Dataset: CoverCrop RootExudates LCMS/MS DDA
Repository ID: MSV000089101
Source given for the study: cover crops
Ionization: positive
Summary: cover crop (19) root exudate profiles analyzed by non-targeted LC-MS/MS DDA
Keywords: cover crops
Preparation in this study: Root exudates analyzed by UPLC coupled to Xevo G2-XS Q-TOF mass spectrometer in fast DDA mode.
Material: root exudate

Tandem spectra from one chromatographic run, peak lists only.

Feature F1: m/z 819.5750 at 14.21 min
• 206.140	100
• 351.227	96
• 215.163	82
• 357.070	82
• 143.087	80
• 157.128	71
• 545.369	69
• 332.248	65
• 272.183	61
• 807.536	55

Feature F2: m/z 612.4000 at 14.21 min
• 505.331	100
• 173.123	85
• 131.080	83
• 564.135	80
• 585.392	70
• 224.153	67
• 298.068	63
• 368.909	60
• 131.063	52
• 391.354	50

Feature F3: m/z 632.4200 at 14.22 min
• 504.323	100
• 563.398	62
• 445.304	61
• 592.424	36
• 409.267	28
• 619.394	26
• 59.048	25
• 389.255	25
• 175.139	24
• 446.275	24

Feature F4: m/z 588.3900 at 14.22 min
• 409.274	100
• 576.201	85
• 192.105	80
• 350.216	63
• 311.269	61
• 322.204	59
• 487.311	59
• 437.781	54
• 516.342	51
• 199.126	49

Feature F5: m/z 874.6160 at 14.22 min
• 874.603	100
• 525.189	10
• 846.104	7
• 853.475	5
• 792.980	4
• 233.172	4
• 858.328	4
• 640.850	4
• 476.315	4
• 113.061	3

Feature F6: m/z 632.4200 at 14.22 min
• 388.259	100
• 613.417	57
• 165.103	54
• 621.418	53
• 265.284	52
• 571.523	44
• 532.434	41
• 394.246	35
• 207.096	29
• 289.168	28

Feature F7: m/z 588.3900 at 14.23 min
• 115.081	100
• 335.268	66
• 570.484	57
• 227.205	55
• 505.340	55
• 332.112	54
• 117.092	50
• 549.428	48
• 244.162	46
• 479.327	46

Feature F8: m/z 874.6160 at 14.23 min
• 829.904	100
• 654.109	34
• 387.248	30
• 821.262	30
• 493.328	24
• 368.276	23
• 845.596	23
• 673.794	21
• 605.034	20
• 328.750	19

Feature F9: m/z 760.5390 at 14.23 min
• 520.801	100
• 307.242	46
• 571.063	39
• 663.235	31
• 330.217	25
• 231.158	24
• 117.099	22
• 720.991	22
• 241.175	20
• 707.446	20

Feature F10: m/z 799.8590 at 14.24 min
• 799.870	100
• 161.115	8
• 636.127	6
• 215.152	5
• 421.116	5
• 783.354	5
• 302.702	4
• 249.073	4
• 701.852	4
• 353.217	4

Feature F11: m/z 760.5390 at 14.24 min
• 760.539	100
• 157.124	70
• 189.157	60
• 699.502	43
• 638.398	38
• 464.324	31
• 641.449	27
• 207.147	21
• 683.452	21
• 497.542	19

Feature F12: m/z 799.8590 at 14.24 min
• 799.857	100
• 255.280	8
• 795.321	7
• 541.007	7
• 572.429	7
• 339.234	6
• 438.279	6
• 599.359	6
• 790.062	6
• 452.990	6

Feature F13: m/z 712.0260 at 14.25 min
• 692.724	100
• 669.962	81
• 489.335	79
• 431.097	69
• 586.843	65
• 115.078	60
• 491.235	58
• 672.395	58
• 666.433	56
• 245.149	54

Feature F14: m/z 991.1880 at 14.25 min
• 991.194	100
• 521.412	14
• 909.010	14
• 778.513	11
• 303.093	10
• 962.139	9
• 582.722	9
• 782.958	9
• 100.109	6
• 403.266	6

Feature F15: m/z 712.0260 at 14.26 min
• 473.487	100
• 412.324	98
• 545.325	80
• 562.361	55
• 389.733	54
• 669.966	46
• 513.434	45
• 545.805	45
• 581.417	45
• 150.105	43

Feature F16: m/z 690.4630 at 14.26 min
• 512.027	100
• 112.125	90
• 133.079	78
• 532.576	76
• 228.086	68
• 483.380	66
• 529.062	66
• 589.190	63
• 344.712	59
• 426.257	59

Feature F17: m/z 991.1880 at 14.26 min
• 991.183	100
• 683.461	4
• 882.597	4
• 290.172	3
• 365.765	3
• 417.254	2
• 904.611	2
• 923.337	2
• 924.786	2
• 307.195	2

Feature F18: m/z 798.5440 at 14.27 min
• 798.538	100
• 228.155	50
• 618.461	40
• 653.762	35
• 565.367	31
• 285.148	31
• 606.423	31
• 735.469	26
• 267.174	26
• 667.635	21

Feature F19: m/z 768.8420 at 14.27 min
• 614.891	100
• 289.212	61
• 548.353	48
• 697.456	37
• 532.602	35
• 600.354	34
• 652.036	34
• 518.343	33
• 383.043	30
• 326.321	29

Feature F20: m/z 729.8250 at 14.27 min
• 273.196	100
• 409.260	84
• 439.789	79
• 104.115	61
• 519.320	49
• 620.428	47
• 713.202	47
• 117.094	46
• 392.315	41
• 463.286	41

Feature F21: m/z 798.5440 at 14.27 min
• 427.056	100
• 724.504	64
• 121.099	59
• 243.150	59
• 432.269	54
• 271.148	52
• 618.800	50
• 683.122	50
• 283.284	48
• 669.141	48

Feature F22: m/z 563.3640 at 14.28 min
• 441.809	100
• 524.363	71
• 380.244	52
• 390.277	42
• 409.265	33
• 199.166	28
• 371.231	26
• 101.060	24
• 458.300	23
• 445.289	21

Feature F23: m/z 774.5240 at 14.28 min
• 397.228	100
• 57.035	90
• 430.899	90
• 673.469	90
• 360.651	87
• 546.388	85
• 493.266	79
• 174.947	72
• 175.035	72
• 592.873	69

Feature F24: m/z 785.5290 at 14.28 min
• 785.534	100
• 619.770	19
• 100.109	11
• 173.121	11
• 115.087	9
• 186.129	8
• 750.584	8
• 456.532	7
• 309.284	7
• 511.421	6

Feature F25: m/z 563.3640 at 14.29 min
• 441.808	100
• 487.860	40
• 149.966	20
• 490.288	16
• 186.120	15
• 409.262	14
• 517.464	14
• 437.294	13
• 505.331	12
• 525.864	12

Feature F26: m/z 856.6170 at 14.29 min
• 856.623	100
• 585.876	18
• 360.764	13
• 187.130	10
• 679.481	10
• 812.594	9
• 834.098	7
• 838.587	7
• 853.244	7
• 215.147	6

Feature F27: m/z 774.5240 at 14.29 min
• 342.283	100
• 601.493	89
• 692.941	89
• 542.844	84
• 662.260	73
• 428.425	67
• 563.387	67
• 291.208	60
• 206.142	56
• 658.526	56

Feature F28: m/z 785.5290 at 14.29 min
• 100.109	100
• 299.039	77
• 750.559	73
• 765.826	71
• 415.321	60
• 594.529	54
• 410.989	50
• 503.440	50
• 197.234	48
• 175.135	44

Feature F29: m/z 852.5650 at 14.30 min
• 852.562	100
• 292.233	6
• 799.510	4
• 385.186	4
• 175.130	3
• 844.167	3
• 375.259	3
• 698.967	3
• 465.361	3
• 785.571	3

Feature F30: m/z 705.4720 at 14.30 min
• 115.080	100
• 554.856	82
• 663.451	78
• 589.461	71
• 620.548	69
• 385.860	63
• 617.431	63
• 508.965	61
• 643.383	61
• 576.120	59
